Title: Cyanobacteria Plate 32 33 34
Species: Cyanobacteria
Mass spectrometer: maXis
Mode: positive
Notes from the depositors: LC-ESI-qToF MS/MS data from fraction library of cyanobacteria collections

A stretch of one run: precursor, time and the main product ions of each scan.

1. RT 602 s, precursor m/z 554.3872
[343.3151,340]; [278.2474,259]; [277.2157,562]; [242.2117,759];
[233.1882,347]; [218.1410,476]; [217.1440,1244]; [216.1422,10000];
[172.1148,291]; [160.0788,1080]

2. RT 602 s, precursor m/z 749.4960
[749.4969,10000]; [747.5346,748]; [747.5110,411]; [746.5196,411];
[745.4888,448]; [414.2815,462]; [413.2616,1541]; [283.2034,451];
[217.1422,579]; [216.1422,2246]

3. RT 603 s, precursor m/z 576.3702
[576.3705,10000]; [388.2562,371]; [387.2507,1381]; [362.2377,714];
[361.2350,2783]; [249.1083,178]; [218.1362,213]; [217.1433,219];
[216.1428,574]; [210.0925,204]

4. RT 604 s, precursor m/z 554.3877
[536.4476,593]; [535.4574,617]; [413.2668,637]; [260.2413,1146];
[243.2082,450]; [218.1456,518]; [217.1444,1669]; [216.1419,10000];
[166.0976,494]; [160.0798,1249]

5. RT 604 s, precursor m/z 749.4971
[749.4974,1052]; [431.2772,252]; [415.2717,252]; [414.2693,2479];
[413.2674,10000]; [360.3247,285]; [301.1404,718]; [216.1431,425];
[189.0150,227]

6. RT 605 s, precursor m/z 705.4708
[705.4699,10000]; [703.5339,367]; [703.4796,125]; [702.4748,129];
[597.3727,109]; [593.3405,109]; [459.2650,140]; [395.2723,142];
[219.1553,160]; [216.1413,404]

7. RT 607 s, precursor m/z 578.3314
[578.3307,10000]; [576.3698,6113]; [504.2458,779]; [503.2498,1103];
[406.2065,898]; [405.2069,3223]; [387.2481,1796]; [362.2377,1412];
[361.2350,6021]; [240.0836,930]

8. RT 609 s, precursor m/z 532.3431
[532.3441,10000]; [530.4705,456]; [530.1353,446]; [529.4629,531];
[343.2266,391]; [318.2144,319]; [317.2093,942]; [219.1739,384];
[216.1414,757]; [133.0986,456]

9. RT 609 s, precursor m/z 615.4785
[615.4803,10000]; [613.4338,905]; [613.1781,4041]; [588.1890,707];
[525.1265,569]; [506.2727,613]; [462.2396,811]; [217.1457,1019];
[216.1424,7456]; [160.0775,692]

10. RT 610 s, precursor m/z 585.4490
[585.4476,10000]; [583.4650,779]; [583.4213,1274]; [582.9059,682];
[547.3873,727]; [544.3718,2091]; [397.3028,674]; [325.2339,757];
[296.2531,802]; [147.1180,802]

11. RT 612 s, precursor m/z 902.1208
[885.5552,4485]; [662.3068,6450]; [661.3004,10000]; [575.2651,6470];
[447.2907,4426]; [413.2683,4294]; [173.1165,4426]; [161.1172,4924];
[117.0906,5171]; [115.0754,5059]

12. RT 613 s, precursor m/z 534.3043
[534.3033,10000]; [532.4329,296]; [532.3445,914]; [495.2932,419];
[317.2077,945]; [213.2008,359]; [196.1696,1155]; [196.1136,506];
[172.1129,419]; [116.0523,349]
